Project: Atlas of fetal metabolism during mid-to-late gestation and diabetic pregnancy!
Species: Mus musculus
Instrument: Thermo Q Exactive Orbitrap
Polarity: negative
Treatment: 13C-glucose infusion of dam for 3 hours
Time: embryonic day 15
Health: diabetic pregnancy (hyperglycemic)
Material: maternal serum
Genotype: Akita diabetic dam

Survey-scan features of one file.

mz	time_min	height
182.956	12.86	8.2e4
317.873	12.86	2.9e4
138.986	12.91	4.2e4
380.904	12.91	2.8e4
187.119	12.97	1.5e5
112.936	12.97	1.1e5
183.030	12.97	8.4e4
182.930	12.97	5.1e4
196.974	12.97	2.5e4
302.927	12.97	1.9e4
356.063	12.97	1.4e4
385.031	12.97	1.1e4
241.964	13.03	1.5e4
137.990	13.03	1.2e4
301.930	13.03	1.1e4
276.931	13.08	1.3e5
164.982	13.08	3.9e4
209.100	13.08	2.7e4
242.960	13.08	2.5e4
163.986	13.08	2.0e4
440.870	13.08	1.6e4
221.935	13.08	1.4e4
198.953	13.14	2.1e5
220.935	13.14	1.2e5
182.938	13.14	9.1e4
275.934	13.14	3.7e4
219.939	13.14	3.1e4
278.927	13.14	1.3e4
324.909	13.14	1.1e4
94.991	13.20	1.7e5
258.920	13.20	1.5e5
320.895	13.20	7.1e4
197.956	13.20	5.5e4
257.924	13.20	4.2e4
260.928	13.20	3.7e4
199.952	13.20	2.7e4
398.871	13.20	2.7e4
259.920	13.20	2.5e4
277.930	13.20	2.3e4
186.964	13.20	1.7e4
